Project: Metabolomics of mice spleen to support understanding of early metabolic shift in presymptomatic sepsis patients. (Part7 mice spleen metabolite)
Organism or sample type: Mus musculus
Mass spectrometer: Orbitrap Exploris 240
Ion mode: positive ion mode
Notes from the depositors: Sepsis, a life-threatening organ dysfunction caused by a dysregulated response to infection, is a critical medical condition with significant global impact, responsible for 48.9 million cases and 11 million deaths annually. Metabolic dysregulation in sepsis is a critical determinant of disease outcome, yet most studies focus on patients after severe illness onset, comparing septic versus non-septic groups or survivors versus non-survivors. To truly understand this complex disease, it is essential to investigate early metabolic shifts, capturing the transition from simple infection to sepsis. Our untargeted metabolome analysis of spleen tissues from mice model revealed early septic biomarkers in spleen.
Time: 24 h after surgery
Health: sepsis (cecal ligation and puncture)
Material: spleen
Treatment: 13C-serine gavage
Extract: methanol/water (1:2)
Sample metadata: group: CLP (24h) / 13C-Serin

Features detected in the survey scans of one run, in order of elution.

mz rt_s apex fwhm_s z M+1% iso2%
642.333 284 5.0e5 4 - - -
695.423 284 5.0e5 3 - - -
90.055 284 4.9e5 3 - - -
706.265 284 4.7e5 4 - - -
579.854 284 4.6e5 3 3 73 -
696.025 284 4.5e5 3 - - -
869.528 284 3.9e5 3 - - -
715.135 284 3.9e5 5 - - -
869.779 284 3.8e5 3 - - -
203.103 284 3.8e5 2 - - -
719.171 284 3.7e5 4 - - -
114.055 284 3.6e5 3 - - -
696.225 284 3.4e5 3 - - -
653.793 284 3.4e5 3 - - -
579.687 284 3.1e5 3 2 110 -
726.222 284 1.3e6 4 - - -
645.644 284 9.7e5 3 - - -
245.113 284 9.5e5 3 - - -
726.348 284 8.5e5 3 - - -
645.532 284 8.3e5 3 3 74 -
829.968 284 6.9e5 3 - - -
263.124 284 6.9e5 3 - - -
645.421 284 6.6e5 3 3 116 -
416.262 284 6.2e5 3 1 23 -
725.972 284 6.2e5 4 2 116 -
652.582 284 5.8e5 3 - - -
706.363 284 5.6e5 3 - - -
815.727 284 5.3e5 3 - - -
396.222 284 5.1e5 3 - - -
652.783 284 4.9e5 4 - - -
653.883 284 4.2e5 3 - - -
726.724 284 4.2e5 3 - - -
311.623 284 4.1e5 3 - - -
653.974 284 4.1e5 3 - - -
829.681 284 3.7e5 4 - - -
706.164 284 3.5e5 4 2 65 -
643.723 284 3.4e5 3 - - -
652.984 284 3.3e5 3 - - -
676.439 284 3.3e5 3 3 122 -
643.823 284 3.3e5 4 - - -
784.627 284 3.1e5 4 3 90 -
718.970 284 3.0e5 3 2 72 -
251.106 285 3.0e6 3 1 10 -
86.096 285 2.6e6 3 - - -
726.097 285 1.1e6 3 2 55 -
343.209 285 9.6e5 3 - - -
255.132 285 6.7e5 3 - - -
829.825 285 5.2e5 3 - - -
676.608 285 4.5e5 3 3 74 -
715.024 285 4.1e5 4 - - -
424.217 286 1.1e6 3 - - -
605.352 286 6.2e5 2 - - -
432.282 286 5.0e5 3 - - -
218.139 286 3.1e6 3 1 12 -
487.251 286 1.5e6 3 - - -
219.712 286 9.2e5 2 - - -
286.187 287 1.1e6 3 - - -
208.653 287 5.5e5 3 - - -
162.076 287 3.8e5 3 - - -
303.145 288 3.2e6 3 1 17 -
473.272 288 9.0e5 3 3 67 -
253.067 288 8.8e5 3 - - -
238.124 288 7.2e5 3 - - -
475.242 288 3.6e5 3 - - -
286.685 288 3.4e5 3 - - -
544.315 288 3.0e6 3 2 59 -
363.212 288 8.9e5 3 3 50 -
339.059 288 5.7e5 2 - - -
359.240 288 3.8e5 4 - - -
340.198 288 3.7e5 3 - - -
344.721 288 3.4e5 2 - - -
342.177 288 3.3e5 3 - - -
242.114 289 2.8e6 3 1 13 -
483.220 289 2.2e6 2 - - -
290.135 289 1.8e6 3 1 11 -
485.327 289 9.0e5 3 2 57 -
264.095 289 6.5e5 3 - - -
407.207 289 5.6e5 3 - - -
229.155 289 4.6e5 3 - - -
359.723 289 4.3e5 3 - - -
327.166 289 4.1e5 3 - - -
363.698 289 3.9e5 3 - - -
281.640 289 3.8e5 3 2 35 -
375.224 289 3.4e5 3 - - -
323.887 289 3.2e5 4 3 65 -
272.124 289 3.1e5 2 - - -
273.108 289 3.1e5 3 - - -
589.258 289 3.0e5 3 - - -
288.203 290 1.9e6 3 1 11 -
417.222 290 1.1e6 3 2 46 -
246.145 290 3.8e5 3 - - -
610.962 290 3.7e5 2 - - -
157.097 290 3.4e5 4 - - -
384.188 290 2.1e6 3 1 16 -
258.145 290 6.8e5 3 - - -
404.251 290 3.8e5 3 - - -
301.205 291 1.6e6 3 - - -
416.262 291 1.5e6 3 1 18 12
318.177 291 1.2e6 3 - - -
315.646 291 8.8e5 3 - - -
279.101 291 8.4e5 4 1 10 -
261.090 291 7.8e5 4 - - -
400.231 291 6.5e5 3 1 19 -
630.285 291 5.1e5 3 - - -
183.076 291 3.7e5 3 - - -
255.095 291 3.2e5 3 - - -
311.124 292 1.6e6 3 - - -
359.265 292 1.5e6 3 - - -
222.656 292 1.2e6 3 2 22 -
252.159 292 7.0e5 10 1 16 -
104.071 292 6.5e5 4 - - -
400.753 292 5.3e5 3 2 44 -
237.163 292 4.7e5 4 - - -
409.245 292 4.6e5 3 - - -
341.709 292 3.5e5 3 - - -
306.166 292 2.1e6 3 - - -
477.249 292 1.8e6 3 1 21 -
445.733 292 1.8e6 3 2 44 -
345.213 292 1.7e6 3 - - -
732.379 292 1.5e6 3 1 41 -
517.161 292 1.2e6 3 - - -
260.161 292 5.7e5 3 - - -
275.125 292 5.5e5 3 - - -
187.108 292 5.4e5 3 - - -
317.159 292 4.5e5 3 - - -
485.223 292 4.1e5 3 - - -
74.060 292 3.7e5 17 - - -
288.156 292 3.4e5 3 - - -
516.152 292 3.0e5 3 - - -
424.207 293 1.6e6 3 2 43 -
604.896 293 9.0e5 3 2 50 -
375.235 293 8.9e5 3 1 20 -
335.188 293 8.3e5 2 - - -
403.599 293 5.7e5 3 3 62 -
440.225 293 4.5e5 3 - - -
573.648 293 3.8e5 3 - - -
400.255 293 3.7e5 3 - - -
393.653 293 3.2e5 3 2 36 -
431.261 294 1.2e6 3 - - -
603.262 294 1.1e6 3 1 26 -
331.198 294 9.1e5 3 - - -
495.272 294 8.2e5 3 2 57 -
317.182 294 4.3e5 3 - - -
384.711 294 2.7e6 3 2 43 -
349.185 294 1.4e6 3 - - -
244.129 294 1.3e6 5 1 10 -
336.729 294 1.2e6 3 - - -
304.187 294 5.6e5 3 - - -
376.679 294 4.8e5 3 1 35 -
345.225 294 4.3e5 3 - - -
359.240 295 3.0e6 3 - - -
802.455 295 1.7e6 3 2 99 -
401.982 295 1.2e6 3 - - -
639.357 295 1.1e6 3 - - -
401.731 295 1.1e6 3 2 43 -
415.197 295 9.6e5 3 2 44 -
237.090 295 6.2e5 3 - - -
404.175 295 5.5e5 3 - - -
402.246 295 3.9e5 3 - - -
426.246 295 3.8e5 3 - - -
317.218 296 2.1e6 3 1 14 -
234.650 296 1.1e6 3 - - -
468.293 296 8.8e5 3 - - -
153.066 296 6.9e5 3 - - -
113.035 296 6.4e5 3 - - -
251.064 296 5.3e5 3 - - -
305.687 296 5.1e5 3 - - -
476.277 296 4.9e5 5 2 49 -
248.666 296 4.9e5 3 - - -
272.682 296 4.7e5 2 - - -
628.665 296 3.4e5 3 - - -
733.276 296 3.3e5 3 2 68 -
285.580 296 3.3e5 3 - - -
733.108 296 3.1e5 3 3 100 -
206.139 296 2.3e6 3 - - -
604.318 296 1.5e6 3 1 25 -
197.626 296 1.4e6 3 - - -
356.745 296 1.2e6 3 2 34 -
640.414 296 1.1e6 2 2 59 -
318.631 296 9.7e5 3 - - -
283.158 296 7.5e5 3 - - -
545.297 296 6.9e5 3 3 77 -
303.166 296 6.7e5 3 - - -
406.699 296 6.1e5 3 2 50 -
614.172 296 4.5e5 3 - - -
129.102 296 4.5e5 3 - - -
613.971 296 4.1e5 3 - - -
302.662 296 3.8e5 3 - - -
316.234 296 3.4e5 3 - - -
471.220 297 3.2e6 3 1 24 -
260.635 297 2.3e6 3 - - -
520.263 297 1.1e6 3 - - -
432.220 297 8.0e5 3 - - -
518.282 297 6.0e5 3 - - -
427.278 297 4.9e5 3 - - -
454.241 297 4.0e5 3 - - -
398.203 297 3.5e5 3 - - -
318.127 297 3.2e5 3 - - -
274.140 298 8.9e5 4 - - -
112.051 298 3.9e5 3 - - -
